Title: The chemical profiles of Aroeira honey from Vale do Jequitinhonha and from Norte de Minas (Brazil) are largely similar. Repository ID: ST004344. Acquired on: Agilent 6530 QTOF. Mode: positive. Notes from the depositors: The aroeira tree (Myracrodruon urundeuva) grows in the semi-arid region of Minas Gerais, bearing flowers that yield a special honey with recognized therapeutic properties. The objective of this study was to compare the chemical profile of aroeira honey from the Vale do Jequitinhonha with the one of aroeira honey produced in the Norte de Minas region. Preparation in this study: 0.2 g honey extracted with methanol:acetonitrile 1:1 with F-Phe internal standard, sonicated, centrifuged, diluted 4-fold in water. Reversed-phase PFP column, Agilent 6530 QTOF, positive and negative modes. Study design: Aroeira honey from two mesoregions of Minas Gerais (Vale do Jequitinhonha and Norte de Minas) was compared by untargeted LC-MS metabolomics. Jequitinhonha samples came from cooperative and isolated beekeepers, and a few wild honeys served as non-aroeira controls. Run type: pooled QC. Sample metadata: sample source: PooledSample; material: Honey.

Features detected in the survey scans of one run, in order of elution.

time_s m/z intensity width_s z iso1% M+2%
145 495.022 2.1e3 3 - - -
145 172.061 1.9e3 4 - - -
145 305.078 1.8e3 3 - - -
145 112.040 1.7e3 3 - - -
145 126.023 1.7e3 2 - - -
145 112.999 1.4e3 4 - - -
145 243.018 1.4e3 8 - - -
145 218.065 1.3e3 3 - - -
145 534.661 1.3e3 4 - - -
145 245.063 1.2e3 3 - - -
145 258.099 1.2e3 6 - - -
145 168.070 1.2e3 4 - - -
145 295.115 4.6e3 4 - - -
145 729.156 4.4e3 2 - - -
145 397.044 3.6e3 7 - - -
145 704.215 3.4e3 2 2 77 -
145 542.158 3.2e3 2 - - -
145 776.233 3.0e3 4 2 69 -
145 695.210 2.9e3 2 - - -
145 363.605 2.7e3 3 - - -
145 549.096 1.5e3 4 - - -
145 711.147 1.2e3 3 - - -
146 211.071 4.8e3 3 - - -
146 270.065 4.2e3 3 - - -
146 132.066 2.8e3 4 - - -
146 124.993 2.0e3 5 - - -
146 857.260 1.6e3 3 2 93 -
146 156.072 1.5e3 5 - - -
146 161.029 4.8e3 5 - - -
146 182.996 2.6e3 8 - - -
146 152.023 2.1e3 3 - - -
146 938.286 1.4e3 5 - - -
146 430.157 1.2e3 4 - - -
147 294.119 3.5e3 6 - - -
147 205.059 3.5e3 4 - - -
147 649.220 2.6e3 8 - - -
147 487.174 2.5e3 3 - - -
147 312.130 2.2e3 5 - - -
147 282.076 3.7e3 6 - - -
147 112.077 1.5e3 4 - - -
147 170.081 1.4e3 6 - - -
147 530.166 1.2e3 4 - - -
148 263.060 3.8e3 4 - - -
148 146.025 2.7e3 4 - - -
148 130.087 2.4e3 5 - - -
148 102.092 1.9e3 4 - - -
148 686.705 1.5e3 5 - - -
148 158.081 1.4e3 13 - - -
148 159.077 1.3e3 7 - - -
148 507.112 1.2e3 6 - - -
148 184.061 1.1e3 6 - - -
148 839.255 1.1e3 4 - - -
148 180.086 4.1e3 10 1 22 -
148 524.652 4.0e3 4 - - -
148 515.145 3.6e3 4 2 53 -
148 311.075 3.5e3 5 - - -
148 146.022 3.1e3 8 - - -
148 117.055 2.8e3 10 - - -
148 133.062 2.4e3 8 - - -
148 758.236 2.3e3 6 - - -
148 192.045 2.2e3 5 - - -
148 264.078 2.1e3 8 - - -
148 344.088 1.9e3 4 - - -
148 434.621 1.9e3 3 - - -
148 152.986 1.9e3 8 - - -
148 167.032 1.9e3 6 - - -
148 103.040 1.7e3 9 - - -
148 577.107 1.3e3 7 - - -
148 190.107 1.2e3 6 - - -
148 506.139 1.1e3 3 - - -
149 195.066 4.2e3 5 - - -
149 605.175 4.1e3 4 2 57 -
149 243.086 3.5e3 5 - - -
149 256.082 3.4e3 6 - - -
149 101.023 2.8e3 6 - - -
149 613.197 2.7e3 5 - - -
149 469.169 2.5e3 4 - - -
149 361.086 2.4e3 7 - - -
149 677.196 2.1e3 3 - - -
149 365.060 2.1e3 6 - - -
149 131.049 1.9e3 5 - - -
149 141.055 1.9e3 7 - - -
149 238.072 1.8e3 6 - - -
149 196.065 1.5e3 4 - - -
149 767.231 1.2e3 5 - - -
149 596.675 1.2e3 3 - - -
149 775.241 1.1e3 5 - - -
149 183.064 3.0e3 5 - - -
149 137.023 2.7e3 7 - - -
149 363.599 2.5e3 3 - - -
149 307.012 2.5e3 4 - - -
149 217.050 2.2e3 5 - - -
149 630.226 1.8e3 6 - - -
149 919.294 1.8e3 4 - - -
149 245.116 1.3e3 5 - - -
149 157.053 1.3e3 4 - - -
149 148.053 1.2e3 3 - - -
149 197.045 1.1e3 5 - - -
149 423.150 1.1e3 2 - - -
149 217.070 1.1e3 3 - - -
